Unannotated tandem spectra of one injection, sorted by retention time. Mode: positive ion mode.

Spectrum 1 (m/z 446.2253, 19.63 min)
MZ = 136.0693; 172.1187; 270.1116; 325.9901; 349.1803; 430.0808; 446.2252
INTENSITY = 5; 17; 28; 23; 8; 36; 100

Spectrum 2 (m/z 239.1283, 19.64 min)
MZ = 55.0599; 56.9721; 67.0595; 77.0412; 81.0713; 91.0580; 93.0749; 95.0155; 105.0680; 120.9067; 133.1068; 154.0543
INTENSITY = 8; 13; 5; 20; 21; 27; 16; 100; 18; 25; 13; 7

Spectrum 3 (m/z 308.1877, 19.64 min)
MZ = 68.0594; 91.0546; 147.1000; 152.9615; 164.1110; 165.1063; 216.0804; 223.1050; 249.0819; 262.1084
INTENSITY = 4; 14; 18; 18; 25; 35; 22; 100; 8; 24

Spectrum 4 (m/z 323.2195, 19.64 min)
MZ = 111.0817; 220.1275; 277.0808; 323.2160
INTENSITY = 7; 15; 4; 100

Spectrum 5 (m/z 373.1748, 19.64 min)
MZ = 73.0488; 74.0441; 75.0451; 149.1069; 159.1003; 165.0942; 171.1065; 206.9890; 208.0899; 224.9338; 240.0675; 242.0768; 250.9696; 250.9817; 252.9692; 267.0034; 268.0011; 268.9938; 283.0406; 357.0692
INTENSITY = 14; 3; 5; 3; 6; 6; 3; 6; 5; 13; 3; 3; 4; 10; 41; 60; 14; 100; 26; 39

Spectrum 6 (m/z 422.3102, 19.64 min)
MZ = 67.0555; 109.1082; 133.0941; 135.1187; 149.0956; 155.1045; 155.1106; 171.1130; 173.1209; 194.9877; 195.1371; 229.1372; 277.2041; 295.2269; 309.1720; 404.1918
INTENSITY = 7; 13; 14; 10; 15; 26; 15; 5; 11; 12; 17; 100; 55; 21; 15; 33

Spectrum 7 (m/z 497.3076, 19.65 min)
MZ = 86.0995; 167.0775; 303.1530; 479.2999
INTENSITY = 14; 20; 80; 100

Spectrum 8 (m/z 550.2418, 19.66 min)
MZ = 70.0649; 109.1026; 120.0849; 170.0338; 257.1047; 262.1232; 333.6630; 333.6849; 444.6902; 476.7156; 509.2237; 550.2377
INTENSITY = 9; 16; 4; 19; 12; 12; 7; 14; 16; 16; 34; 100

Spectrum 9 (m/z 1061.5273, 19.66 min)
MZ = 217.1379; 299.1759; 338.1298; 457.2025; 485.2041; 570.2749; 570.3032; 577.3321; 598.2953; 655.2990; 656.3876; 712.3303; 783.3004; 783.3715; 821.4185; 821.4460; 821.4755; 896.4401; 896.4824; 896.5248; 1043.5239; 1061.5356
INTENSITY = 6; 6; 15; 15; 21; 6; 11; 10; 34; 20; 8; 38; 7; 76; 10; 8; 10; 55; 34; 5; 16; 100

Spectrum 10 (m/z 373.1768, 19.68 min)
MZ = 73.0483; 74.0495; 75.0414; 112.0421; 149.0437; 165.0949; 180.0973; 193.0130; 206.9908; 208.0989; 250.9765; 251.9721; 252.9626; 266.9836; 267.0051; 267.9784; 267.9913; 268.9967; 282.0579; 283.0574; 287.0062; 357.0711
INTENSITY = 17; 10; 7; 8; 18; 6; 9; 7; 9; 11; 28; 15; 64; 8; 40; 8; 10; 100; 16; 19; 8; 59

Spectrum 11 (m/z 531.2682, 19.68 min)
MZ = 70.0678; 86.0988; 120.0762; 120.0809; 131.0525; 166.0886; 181.0872; 213.0867; 217.1298; 245.1236; 303.1674; 333.1628; 338.1128; 338.1309; 358.2173
INTENSITY = 15; 20; 24; 4; 13; 21; 10; 16; 32; 100; 19; 20; 13; 27; 7

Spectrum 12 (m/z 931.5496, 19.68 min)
MZ = 217.0800; 217.1356; 245.1258; 332.1472; 332.1624; 348.1761; 433.1983; 443.1875; 461.2045; 479.2021; 495.2161; 574.2779; 584.3744; 592.2734; 592.3045; 671.4267; 687.3627; 705.3555; 705.3901; 800.4494; 810.3776; 931.5558
INTENSITY = 2; 6; 5; 2; 2; 2; 1; 5; 9; 2; 1; 4; 2; 15; 38; 1; 3; 1; 10; 8; 2; 100

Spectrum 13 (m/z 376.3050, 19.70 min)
MZ = 55.0578; 95.0899; 135.1219; 149.1310; 150.0854; 190.0931; 217.0855; 217.1095; 277.2169; 358.2462
INTENSITY = 10; 19; 15; 16; 65; 9; 29; 19; 33; 100

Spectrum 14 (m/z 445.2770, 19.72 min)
MZ = 57.0767; 73.0439; 95.0872; 140.0565; 279.2332; 341.0126; 385.1712; 427.1735; 427.2654
INTENSITY = 5; 20; 18; 14; 100; 55; 12; 49; 12

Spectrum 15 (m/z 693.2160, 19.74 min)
MZ = 456.1355; 693.2068
INTENSITY = 4; 100

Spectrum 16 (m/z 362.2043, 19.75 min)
MZ = 77.0344; 81.0745; 109.0997; 131.0551; 139.0686; 162.0914; 202.0854; 222.8193; 273.1866
INTENSITY = 9; 27; 21; 22; 12; 100; 42; 29; 65

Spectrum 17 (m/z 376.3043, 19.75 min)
MZ = 79.0560; 81.0739; 109.0977; 144.0978; 159.1208; 170.9293; 259.1465; 277.2229; 283.2103
INTENSITY = 43; 22; 56; 14; 45; 31; 19; 100; 61

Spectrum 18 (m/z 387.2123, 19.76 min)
MZ = 107.0530; 126.9859; 165.0796; 201.0376; 203.0516; 211.0461; 213.0374; 227.0333; 228.0349; 247.1619; 247.1725; 267.0622; 268.1068; 333.1469; 341.1873; 349.1500; 351.1597; 367.1494; 369.1645; 369.1847
INTENSITY = 5; 3; 13; 3; 10; 4; 4; 7; 4; 34; 8; 20; 16; 20; 9; 9; 82; 49; 100; 19

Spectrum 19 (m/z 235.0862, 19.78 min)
MZ = 151.0481; 152.0609; 178.0632; 179.0680; 205.0752; 206.0820; 207.0874; 235.0837
INTENSITY = 3; 6; 8; 7; 73; 100; 24; 86

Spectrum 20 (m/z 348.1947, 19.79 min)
MZ = 56.9652; 67.0522; 81.0700; 183.0735; 196.0631; 234.0849; 234.1048; 246.0964; 262.0801; 262.0952; 263.0907; 277.2158; 278.1111; 285.1468; 302.1695; 333.1802; 348.1921
INTENSITY = 2; 3; 2; 3; 3; 17; 9; 27; 26; 6; 15; 8; 34; 6; 4; 8; 100

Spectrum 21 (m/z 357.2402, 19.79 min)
MZ = 57.0736; 71.0535; 72.0847; 79.0566; 86.0977; 87.0456; 99.0445; 115.0424; 129.0730; 152.0821; 152.1070; 160.1310; 160.1487; 170.1198; 197.0742; 198.1021; 205.0786; 303.1742; 303.1924; 321.1976; 339.1940; 339.2131
INTENSITY = 7; 15; 45; 10; 87; 44; 22; 25; 12; 9; 20; 50; 9; 47; 25; 31; 10; 19; 25; 58; 13; 100

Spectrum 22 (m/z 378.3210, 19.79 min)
MZ = 81.0681; 145.0973; 200.0692; 244.0889; 279.2105; 279.2355; 304.1962; 308.0871; 340.2116; 342.2010; 353.1974; 358.2322; 360.2249
INTENSITY = 6; 2; 15; 21; 7; 45; 29; 11; 100; 28; 23; 52; 8

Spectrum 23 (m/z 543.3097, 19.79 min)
MZ = 108.0805; 371.2240; 543.3164
INTENSITY = 4; 10; 100

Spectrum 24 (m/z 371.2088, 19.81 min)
MZ = 73.0486; 163.0406; 165.0592; 177.0558; 181.0528; 207.0346; 209.0773; 222.9309; 248.9839; 250.9678; 265.0182; 266.9987; 268.9779; 281.0529; 285.0106; 305.1797; 317.1753; 335.1865; 351.1837; 353.1993; 355.0691; 371.2105
INTENSITY = 15; 2; 3; 4; 2; 3; 3; 4; 6; 25; 10; 52; 4; 12; 3; 6; 6; 42; 16; 63; 17; 100

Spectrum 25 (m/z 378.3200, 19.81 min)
MZ = 72.0798; 81.0702; 120.0796; 186.0830; 199.0666; 200.0724; 218.0954; 256.1283; 304.1823; 304.1930; 322.2021; 340.2141; 342.2141; 351.1824; 358.2125; 360.1744; 360.2052; 360.2226; 371.2121
INTENSITY = 2; 2; 3; 6; 4; 6; 2; 4; 10; 2; 10; 100; 28; 8; 8; 5; 13; 10; 5

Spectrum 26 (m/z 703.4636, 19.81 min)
MZ = 335.1881; 353.1958; 371.2092; 703.4662
INTENSITY = 4; 14; 100; 28

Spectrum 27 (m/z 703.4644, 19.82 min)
MZ = 335.1924; 353.1995; 371.2103; 703.4653
INTENSITY = 3; 11; 100; 36

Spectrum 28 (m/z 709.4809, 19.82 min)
MZ = 339.2120; 355.2336; 357.2199; 359.2139; 376.1999; 377.1859; 377.2258; 689.4346; 689.4731
INTENSITY = 27; 4; 14; 7; 2; 7; 100; 4; 26

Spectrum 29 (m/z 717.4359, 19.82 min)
MZ = 349.1799; 353.2044; 355.2428; 367.1545; 367.1799; 371.2062; 384.1721; 385.1620; 385.1866; 386.1837; 387.1653; 387.1789; 387.1945; 389.1909
INTENSITY = 7; 10; 10; 12; 13; 100; 5; 10; 95; 7; 5; 6; 4; 7

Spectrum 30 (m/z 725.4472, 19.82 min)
MZ = 355.2331; 355.2487; 375.1753; 375.1891; 391.1841; 392.2036; 393.1922; 393.2344; 612.2982; 725.4382
INTENSITY = 4; 2; 5; 4; 7; 2; 23; 4; 12; 100

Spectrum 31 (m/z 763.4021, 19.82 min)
MZ = 70.0657; 217.1349; 245.1241; 261.2216; 297.2357; 329.1310; 329.1494; 333.2693; 371.2097; 375.1931; 426.2036; 431.2040; 431.2377; 435.2583; 554.3438; 582.3071; 582.3425; 743.3739; 743.4061
INTENSITY = 2; 24; 8; 6; 13; 9; 7; 7; 4; 4; 100; 3; 2; 5; 13; 7; 12; 5; 8

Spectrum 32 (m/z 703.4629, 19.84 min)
MZ = 335.1819; 353.1983; 371.2112; 703.4663
INTENSITY = 4; 14; 100; 26

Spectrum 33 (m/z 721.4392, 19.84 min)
MZ = 355.2363; 370.1813; 371.2187; 373.1422; 377.2303; 385.1505; 387.1504; 387.1811; 388.1790; 388.1893; 389.1850; 703.3617; 721.4427
INTENSITY = 3; 7; 5; 3; 5; 17; 8; 40; 13; 3; 100; 2; 34

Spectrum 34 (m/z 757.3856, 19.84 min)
MZ = 355.2482; 356.2517; 371.2065; 387.1708; 389.1589; 389.1756; 423.1173; 425.1475; 425.1934; 595.1915; 667.2987; 721.3188; 757.3823
INTENSITY = 5; 2; 14; 2; 6; 9; 8; 2; 18; 5; 7; 10; 100

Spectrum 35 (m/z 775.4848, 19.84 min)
MZ = 333.1678; 349.1817; 353.2149; 355.2442; 371.2105; 397.2365; 442.2117; 443.1322; 443.1600; 443.1801; 443.2217; 443.2704; 443.3032; 447.2086; 757.3740; 757.3973
INTENSITY = 12; 6; 6; 8; 12; 3; 3; 3; 7; 9; 100; 7; 23; 3; 2; 2

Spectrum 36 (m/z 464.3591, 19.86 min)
MZ = 73.0463; 86.0982; 132.1016; 149.0238; 200.0412; 277.1482; 277.2234; 279.2354; 293.1364; 298.0864; 305.1204; 321.2328; 341.0064; 371.1979; 372.2210; 411.1997; 419.1448; 446.1134; 446.2148; 446.2589; 446.2750; 464.3629
INTENSITY = 7; 40; 100; 7; 11; 7; 11; 11; 7; 7; 7; 8; 8; 8; 19; 6; 7; 9; 16; 16; 14; 12

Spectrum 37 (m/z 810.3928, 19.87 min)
MZ = 120.0785; 330.1742; 346.1509; 371.1931; 417.1557; 431.2177; 431.2348; 459.2162; 459.2372; 465.2725; 478.2409; 478.2786; 478.3072; 482.1638; 528.2204; 528.2427; 528.2608; 546.2476; 627.3125; 627.3335; 645.3249; 810.3811
INTENSITY = 11; 9; 11; 12; 13; 16; 16; 29; 13; 8; 15; 12; 15; 19; 12; 32; 27; 42; 100; 41; 55; 47

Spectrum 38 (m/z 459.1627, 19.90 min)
MZ = 91.0547; 153.0559; 181.0595; 349.1354; 349.1662; 399.1484; 441.1710
INTENSITY = 5; 6; 30; 80; 37; 100; 42

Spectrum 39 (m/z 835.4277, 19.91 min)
MZ = 186.0869; 279.1674; 299.1685; 344.2011; 372.1666; 372.1999; 412.2682; 429.2186; 458.2302; 458.2585; 486.2348; 557.2394; 557.2695; 557.3080; 642.3815; 670.3364; 670.3493; 670.3777; 817.3907; 817.4153; 832.7375; 835.4208
INTENSITY = 8; 7; 5; 6; 6; 22; 10; 13; 18; 15; 87; 6; 88; 10; 8; 12; 38; 15; 12; 6; 9; 100

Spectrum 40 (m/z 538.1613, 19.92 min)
MZ = 73.0447; 86.0970; 147.0663; 207.0337; 209.0071; 281.0588; 282.0562; 283.0486; 328.9585; 505.1240; 521.1301
INTENSITY = 27; 4; 31; 18; 6; 57; 64; 100; 15; 48; 19

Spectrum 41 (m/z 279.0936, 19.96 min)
MZ = 65.0409; 93.0350; 121.0285; 149.0232; 183.0345; 201.0488; 279.0957
INTENSITY = 4; 4; 13; 100; 2; 13; 11

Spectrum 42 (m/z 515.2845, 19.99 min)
MZ = 70.0667; 86.1034; 120.0828; 129.0706; 144.1016; 197.1238; 227.1280; 291.1678; 372.1859; 421.0906; 474.1877; 515.2830
INTENSITY = 17; 6; 39; 4; 100; 10; 4; 27; 15; 3; 5; 22

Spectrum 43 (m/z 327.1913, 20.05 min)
MZ = 57.0721; 69.0732; 70.0680; 72.0821; 77.0403; 80.9761; 85.0671; 98.9852; 116.0725; 124.0412; 140.0701; 144.1004; 152.0634; 152.0795; 168.0558; 182.1143; 184.1325; 215.0181; 215.0337; 233.0339; 251.0513; 253.1464
INTENSITY = 15; 8; 71; 44; 20; 34; 26; 100; 86; 6; 26; 21; 47; 9; 7; 7; 42; 22; 15; 12; 20; 16

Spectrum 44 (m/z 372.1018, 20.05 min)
MZ = 73.0481; 74.0477; 148.0644; 149.0452; 150.0942; 228.1546; 248.9907; 249.9840; 250.9635; 250.9732; 251.9686; 266.0155; 266.9949; 267.0015; 267.9838; 267.9984; 268.9776; 269.9805; 281.0461; 282.0489; 286.0189; 356.0702
INTENSITY = 54; 21; 10; 24; 8; 11; 24; 35; 13; 28; 100; 14; 15; 34; 20; 88; 8; 46; 8; 25; 25; 64

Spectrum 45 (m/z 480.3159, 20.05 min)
MZ = 67.0568; 97.1007; 107.0881; 109.0978; 109.1034; 145.0974; 155.1038; 171.0960; 173.1227; 269.1309; 277.2174; 287.1545; 295.2195; 295.2321; 462.2582; 480.3213
INTENSITY = 28; 9; 5; 15; 2; 3; 100; 5; 15; 12; 35; 36; 8; 46; 20; 51

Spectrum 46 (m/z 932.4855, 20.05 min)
MZ = 120.0816; 186.0925; 233.1644; 271.1738; 299.1649; 441.2481; 464.2359; 469.2313; 469.2505; 498.2592; 526.2629; 526.2849; 555.3001; 583.2800; 626.3060; 626.3478; 654.3199; 724.3770; 767.3705; 767.4087; 914.4580; 932.4816
INTENSITY = 4; 4; 16; 7; 5; 23; 5; 9; 21; 4; 23; 8; 16; 55; 4; 5; 100; 12; 10; 83; 5; 91

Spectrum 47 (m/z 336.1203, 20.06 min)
MZ = 103.0529; 120.0822; 133.1002; 214.0613; 249.0995; 297.0651
INTENSITY = 17; 100; 38; 49; 79; 86

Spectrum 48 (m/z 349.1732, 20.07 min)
MZ = 70.0667; 79.0654; 91.0519; 91.0598; 138.0486; 204.1016; 252.1122; 277.2180; 293.1932; 304.2053
INTENSITY = 13; 7; 23; 34; 9; 45; 100; 26; 13; 41

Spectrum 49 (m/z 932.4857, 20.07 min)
MZ = 120.0824; 233.1648; 299.1727; 328.1744; 375.1948; 441.2448; 441.2634; 446.2238; 464.2734; 469.2359; 469.2499; 526.2628; 555.2919; 577.3163; 583.2791; 626.3426; 654.3206; 724.3856; 767.3721; 767.4116; 914.4658; 932.4758
INTENSITY = 4; 8; 7; 4; 4; 15; 6; 4; 3; 5; 6; 25; 6; 12; 63; 7; 100; 5; 21; 68; 6; 62

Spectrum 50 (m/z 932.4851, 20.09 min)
MZ = 228.1360; 233.1617; 299.1706; 328.1527; 418.2411; 441.2529; 464.2527; 469.2352; 498.2646; 526.2411; 526.2681; 565.2814; 577.3179; 583.2894; 626.2991; 626.3462; 636.2953; 654.3154; 767.4064; 914.4523; 914.4774; 932.4934
INTENSITY = 4; 11; 7; 3; 4; 16; 6; 19; 6; 7; 26; 3; 8; 48; 3; 7; 4; 95; 100; 9; 15; 88

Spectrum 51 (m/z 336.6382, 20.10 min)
MZ = 65.9679; 77.0433; 81.0726; 91.0614; 103.0553; 120.0791; 121.0829; 136.0068; 149.0259; 154.0179; 167.0063; 186.0838; 188.0459; 190.0795; 194.1196; 205.0817; 214.0128; 220.0524; 269.0643; 281.1206; 295.0970; 297.0567
INTENSITY = 5; 13; 6; 25; 37; 100; 11; 11; 8; 22; 4; 9; 4; 14; 9; 14; 5; 5; 11; 11; 51; 17

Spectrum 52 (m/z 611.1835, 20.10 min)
MZ = 73.0476; 147.0618; 148.0673; 221.0854; 222.0868; 222.0994; 250.9775; 266.0150; 266.9934; 269.9783; 281.0536; 281.0608; 326.9660; 327.9697; 355.0399; 355.0688; 356.0542; 356.0725; 400.9677; 401.9753; 490.0448; 611.1805
INTENSITY = 22; 47; 5; 32; 4; 16; 17; 18; 26; 13; 20; 9; 39; 15; 15; 74; 20; 61; 16; 51; 12; 100

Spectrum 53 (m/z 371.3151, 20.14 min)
MZ = 73.0483; 101.0570; 111.0420; 129.0557; 133.0124; 147.0651; 149.0478; 178.9684; 203.0003; 205.0145; 206.9984; 207.0345; 222.9366; 248.9915; 250.9672; 265.0148; 265.0274; 267.0006; 268.9763; 281.0544; 351.1992; 355.0702
INTENSITY = 29; 2; 2; 6; 4; 7; 4; 9; 2; 2; 4; 4; 13; 19; 50; 12; 5; 100; 2; 17; 2; 43

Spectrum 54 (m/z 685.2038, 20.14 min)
MZ = 73.0470; 147.0726; 207.0265; 221.0700; 221.0807; 282.0448; 342.0085; 356.0918; 401.9842; 402.0055; 430.0951; 685.1987
INTENSITY = 11; 8; 3; 6; 38; 25; 41; 12; 9; 13; 64; 100

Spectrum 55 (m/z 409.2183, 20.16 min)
MZ = 124.0781; 149.0233; 349.1887; 374.2058; 391.2465; 409.2236
INTENSITY = 8; 17; 30; 9; 4; 100

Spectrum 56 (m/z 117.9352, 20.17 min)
MZ = 55.0584; 55.9385; 56.0527; 56.9449; 57.0612; 58.0676; 61.0334; 71.9339; 72.0831; 72.9361; 76.9280
INTENSITY = 68; 22; 31; 10; 30; 12; 8; 18; 100; 24; 17

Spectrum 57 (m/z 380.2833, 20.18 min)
MZ = 136.0753; 148.0737; 164.1090; 175.0666; 205.0684; 260.2186; 290.2037; 290.2238; 308.2133; 308.2340; 380.2793
INTENSITY = 10; 3; 13; 7; 14; 8; 55; 19; 13; 37; 100

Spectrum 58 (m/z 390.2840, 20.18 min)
MZ = 73.0510; 74.0501; 81.0713; 95.0554; 109.0993; 133.0953; 135.0833; 147.1123; 151.0361; 155.1087; 207.0253; 250.9952; 252.9576; 259.2088; 267.0031; 268.0153; 268.9939; 269.0062; 301.2284; 337.2384; 357.0536; 357.0801
INTENSITY = 19; 3; 13; 11; 11; 17; 4; 13; 18; 5; 21; 12; 12; 12; 30; 36; 27; 18; 22; 100; 48; 41

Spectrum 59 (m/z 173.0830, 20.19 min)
MZ = 55.9361; 62.9853; 72.9366; 76.0251; 88.0201; 90.9048; 103.0358; 131.9236; 131.9291; 158.0598; 173.0810
INTENSITY = 13; 12; 10; 9; 5; 100; 2; 6; 15; 3; 26

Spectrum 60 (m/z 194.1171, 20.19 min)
MZ = 56.9685; 71.9570; 77.0389; 79.0570; 107.0507; 134.8906; 135.0416; 152.8969; 194.1132
INTENSITY = 4; 2; 24; 13; 97; 22; 100; 9; 52

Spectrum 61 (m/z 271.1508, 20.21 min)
MZ = 86.0963; 93.0709; 157.0980; 225.1620
INTENSITY = 10; 5; 100; 58

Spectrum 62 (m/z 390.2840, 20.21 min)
MZ = 73.0491; 93.0709; 95.0872; 109.1041; 231.1794; 250.9875; 252.9729; 257.1974; 261.1951; 266.9905; 268.9955; 319.2205; 337.2365; 355.2360; 355.2626; 357.0509; 357.0657
INTENSITY = 42; 5; 14; 10; 15; 23; 62; 31; 8; 8; 100; 65; 81; 18; 37; 55; 65

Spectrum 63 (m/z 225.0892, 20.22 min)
MZ = 67.0560; 73.0531; 84.9633; 120.9905; 121.0363; 123.0427; 135.0104; 151.0614; 152.0699; 164.9670; 165.1104; 166.9803; 176.0606; 177.9720; 178.0744; 179.0860; 191.0087; 193.0005; 207.0407; 207.0762; 209.0291
INTENSITY = 10; 14; 4; 4; 2; 7; 9; 2; 5; 19; 5; 13; 19; 3; 23; 8; 8; 85; 3; 6; 100

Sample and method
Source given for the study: vinegar
Instrument: Agilent 5977B,  TripleTOF5600
This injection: material: commercial vinegar
Study: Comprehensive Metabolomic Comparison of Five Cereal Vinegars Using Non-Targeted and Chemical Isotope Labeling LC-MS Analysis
